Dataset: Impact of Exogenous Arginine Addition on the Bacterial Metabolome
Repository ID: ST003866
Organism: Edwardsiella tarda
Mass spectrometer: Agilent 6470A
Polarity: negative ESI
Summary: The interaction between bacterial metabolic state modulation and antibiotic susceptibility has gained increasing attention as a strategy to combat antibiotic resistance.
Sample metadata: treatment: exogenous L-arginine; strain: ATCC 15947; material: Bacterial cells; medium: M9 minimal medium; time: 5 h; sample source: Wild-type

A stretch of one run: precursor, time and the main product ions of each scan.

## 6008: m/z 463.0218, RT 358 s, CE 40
68.9643 <2>; 68.9944 <3>; 78.9574 <3>; 94.9933 <3>; 116.9272 <2>; 128.9954 <4>; 150.9985 <2>; 178.9913 <3>; 185.0201 <2>; 202.9925 <6>; 214.9925 <6>; 222.9990 <3>; 230.9871 <3>; 234.9982 <7>; 240.9885 <3>; 250.9924 <5>; 255.0040 <6>; 267.2317 <4>; 275.0119 <3>; 278.9877 <4>; 290.9853 <4>; 295.2641 <100>; 295.2933 <2>; 298.9926 <3>; 319.0014 <3>; 338.9922 <4>; 358.6552 <2>; 359.0002 <3>; 443.0137 <3>; 463.0161 <10>

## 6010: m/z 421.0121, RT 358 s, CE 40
60.9862 <14>; 68.9943 <11>; 78.9580 <30>; 92.9949 <14>; 102.9477 <26>; 128.9948 <18>; 130.8874 <10>; 146.9374 <25>; 146.9862 <9>; 152.9955 <31>; 173.0018 <11>; 173.0198 <9>; 178.9925 <14>; 185.0017 <11>; 190.9930 <21>; 192.9902 <10>; 197.0028 <12>; 210.9985 <16>; 216.9906 <9>; 224.9951 <9>; 228.9894 <26>; 233.0038 <18>; 240.9902 <15>; 253.2166 <100>; 254.9892 <10>; 256.9846 <24>; 262.8598 <13>; 264.9894 <16>; 266.9881 <12>; 276.9888 <35>; 280.8690 <13>; 296.9965 <15>; 317.0073 <10>; 340.9906 <11>; 352.8555 <26>; 360.9910 <15>

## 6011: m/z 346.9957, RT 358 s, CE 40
68.9946 <30>; 92.9277 <62>; 112.9843 <31>; 116.9952 <35>; 128.9946 <26>; 135.0046 <22>; 140.9950 <22>; 155.0108 <28>; 162.9995 <22>; 164.9956 <22>; 166.9921 <44>; 175.0173 <22>; 178.9927 <52>; 182.9884 <22>; 183.0060 <66>; 190.9916 <66>; 194.9870 <55>; 198.9992 <41>; 202.9918 <52>; 203.0126 <57>; 214.9931 <39>; 218.9872 <69>; 222.9986 <56>; 223.0197 <42>; 238.9913 <65>; 240.9887 <64>; 242.9877 <39>; 243.0276 <26>; 246.9827 <49>; 250.9927 <23>; 262.9939 <28>; 266.9863 <94>; 278.9858 <61>; 286.9911 <70>; 306.9844 <100>; 326.9912 <73>

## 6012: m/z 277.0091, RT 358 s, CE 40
68.9945 <2>; 92.9946 <4>; 116.9278 <3>; 116.9949 <3>; 140.9947 <9>; 141.0905 <2>; 146.0810 <2>; 152.9951 <2>; 161.0016 <5>; 162.9991 <2>; 166.9924 <2>; 168.9900 <4>; 170.9872 <2>; 173.0015 <2>; 178.9926 <4>; 180.9900 <2>; 181.0840 <2>; 183.0048 <2>; 188.9963 <10>; 190.9926 <7>; 192.9888 <100>; 193.0288 <2>; 196.9850 <2>; 197.0027 <3>; 209.0031 <5>; 209.0789 <20>; 212.9953 <22>; 216.9894 <27>; 228.9883 <15>; 229.0095 <2>; 233.0791 <2>; 236.9967 <17>; 248.9964 <3>; 256.9850 <24>; 257.0081 <8>; 261.9880 <2>

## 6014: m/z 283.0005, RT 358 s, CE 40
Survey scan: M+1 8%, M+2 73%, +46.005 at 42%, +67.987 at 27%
68.9946 <7>; 92.9946 <9>; 116.9943 <17>; 128.9946 <29>; 132.9897 <13>; 154.9920 <12>; 156.9896 <17>; 159.0054 <13>; 164.9956 <8>; 166.9917 <32>; 174.9988 <9>; 176.9965 <13>; 178.9917 <30>; 179.0115 <15>; 194.9872 <55>; 195.0057 <9>; 197.0024 <6>; 198.9985 <19>; 199.0184 <6>; 202.9925 <30>; 214.1437 <15>; 214.9925 <51>; 215.1479 <13>; 216.9887 <44>; 219.0042 <11>; 219.0506 <7>; 222.9812 <41>; 222.9999 <29>; 235.0007 <18>; 236.1264 <13>; 237.0613 <9>; 237.1306 <12>; 242.9848 <100>; 254.9829 <16>; 262.9904 <56>; 283.0024 <97>

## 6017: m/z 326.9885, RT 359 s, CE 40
92.9945 <20>; 102.9478 <14>; 116.9950 <8>; 119.0491 <5>; 121.0286 <8>; 128.9947 <5>; 140.9950 <5>; 146.9378 <11>; 152.9959 <7>; 154.9917 <5>; 162.9996 <5>; 166.9921 <6>; 178.9927 <10>; 183.0054 <6>; 190.9281 <11>; 190.9927 <15>; 192.9904 <7>; 194.9874 <6>; 199.0003 <6>; 202.9924 <9>; 203.0125 <6>; 210.9996 <6>; 216.9899 <7>; 218.9863 <22>; 222.1949 <8>; 238.9926 <17>; 240.9894 <9>; 242.9856 <100>; 246.9823 <10>; 259.0017 <8>; 262.9911 <12>; 266.9850 <26>; 278.9874 <7>; 286.9928 <19>; 306.9843 <23>; 307.0104 <13>

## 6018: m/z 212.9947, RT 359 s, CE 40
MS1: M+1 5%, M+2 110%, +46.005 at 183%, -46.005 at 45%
68.9947 <4>; 70.9928 <1>; 78.9981 <2>; 90.9983 <1>; 92.9949 <1>; 99.0041 <1>; 115.9197 <1>; 116.9945 <9>; 128.9951 <3>; 134.0055 <1>; 137.0014 <2>; 142.9930 <2>; 144.9898 <10>; 145.0085 <2>; 145.0693 <3>; 145.0861 <2>; 147.0059 <2>; 149.0006 <2>; 152.9948 <13>; 153.0154 <1>; 153.1275 <27>; 164.9957 <13>; 168.9889 <4>; 170.1545 <3>; 172.9849 <8>; 173.0016 <23>; 181.0501 <2>; 185.0013 <2>; 192.9895 <100>; 193.0083 <19>; 193.0287 <2>; 193.9933 <3>; 196.1339 <4>; 197.1176 <34>; 197.9921 <2>; 212.9970 <38>

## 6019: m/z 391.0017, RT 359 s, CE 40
68.9946 <9>; 112.9843 <10>; 116.9944 <10>; 152.9956 <9>; 178.9917 <14>; 190.9925 <15>; 195.0056 <9>; 198.9993 <14>; 202.9927 <13>; 203.0113 <10>; 206.9864 <8>; 214.9929 <12>; 216.9883 <43>; 218.9869 <16>; 226.9916 <8>; 235.0006 <9>; 238.9915 <10>; 242.9850 <13>; 262.9938 <15>; 266.9861 <100>; 267.0179 <9>; 283.0018 <10>; 284.9733 <8>; 286.9916 <48>; 290.9868 <12>; 302.9875 <18>; 306.9992 <21>; 310.9950 <10>; 323.0159 <8>; 330.9827 <12>; 342.9626 <10>; 347.2349 <11>; 350.9914 <21>; 358.9938 <17>; 370.9927 <16>; 391.0035 <81>

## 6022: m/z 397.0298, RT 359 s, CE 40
90.9322 <57>; 116.9950 <18>; 128.9952 <29>; 140.9951 <27>; 146.9221 <34>; 164.9950 <22>; 166.9922 <18>; 178.9916 <46>; 185.0014 <65>; 192.9285 <57>; 194.9865 <22>; 200.9960 <18>; 202.9915 <25>; 205.0084 <42>; 206.9869 <27>; 212.9952 <53>; 216.9878 <25>; 219.8507 <75>; 228.9885 <34>; 230.9854 <18>; 233.0041 <100>; 240.9887 <46>; 244.9845 <37>; 248.9961 <27>; 250.9927 <18>; 252.9851 <22>; 253.0126 <56>; 268.9807 <21>; 273.0158 <36>; 293.0238 <26>; 296.9784 <25>; 312.9909 <24>; 316.9837 <18>; 336.9944 <35>; 356.9806 <18>; 377.0004 <20>

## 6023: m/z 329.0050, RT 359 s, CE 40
68.9943 <16>; 90.9322 <53>; 99.9247 <15>; 102.9324 <13>; 115.9193 <15>; 116.9946 <22>; 128.9948 <16>; 140.9948 <25>; 146.9223 <35>; 161.0007 <14>; 164.9953 <21>; 176.9958 <32>; 178.9926 <23>; 181.0078 <26>; 185.0014 <19>; 185.0206 <14>; 192.9279 <31>; 192.9893 <15>; 194.9878 <19>; 200.9962 <24>; 202.9925 <28>; 204.9906 <23>; 205.0087 <23>; 216.9892 <19>; 219.8510 <15>; 221.0026 <24>; 224.9973 <23>; 228.9905 <25>; 240.9886 <100>; 244.9830 <18>; 248.9957 <32>; 261.0009 <14>; 268.9805 <86>; 280.9852 <14>; 288.9884 <72>; 308.9949 <46>

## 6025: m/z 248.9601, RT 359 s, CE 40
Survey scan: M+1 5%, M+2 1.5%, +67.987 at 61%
68.9946 <3>; 92.9947 <3>; 93.0333 <2>; 108.9892 <2>; 112.9844 <100>; 116.9946 <18>; 118.9931 <1>; 120.9897 <2>; 132.9896 <2>; 140.9947 <6>; 144.9894 <2>; 152.9949 <3>; 154.9916 <9>; 161.0009 <6>; 164.9966 <4>; 168.9899 <3>; 173.0003 <2>; 178.9918 <9>; 180.9720 <3>; 180.9901 <4>; 181.0081 <4>; 182.9868 <15>; 185.0023 <3>; 188.9965 <12>; 189.0158 <2>; 192.9889 <2>; 198.9986 <3>; 200.9963 <5>; 204.9888 <2>; 205.0095 <2>; 208.9827 <4>; 209.0044 <9>; 220.9836 <5>; 221.0043 <1>; 228.9886 <62>; 233.9913 <2>

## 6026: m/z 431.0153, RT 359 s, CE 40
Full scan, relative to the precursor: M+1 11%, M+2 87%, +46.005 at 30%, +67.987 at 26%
78.9579 <81>; 92.9945 <33>; 128.9945 <22>; 140.9947 <39>; 152.9955 <34>; 173.0022 <21>; 178.9915 <32>; 180.9887 <26>; 190.9913 <49>; 202.9920 <90>; 210.9988 <33>; 214.9925 <26>; 216.9901 <27>; 218.9863 <72>; 221.0035 <26>; 222.9993 <100>; 226.9935 <54>; 228.9888 <27>; 238.9927 <56>; 240.9889 <55>; 243.0049 <71>; 246.9810 <27>; 256.9833 <26>; 259.0002 <22>; 263.0151 <39>; 266.9845 <85>; 274.9938 <30>; 278.9844 <33>; 286.9948 <52>; 288.9917 <21>; 296.1855 <22>; 306.9778 <39>; 327.0081 <30>; 390.9955 <24>; 410.9959 <54>; 413.0028 <22>
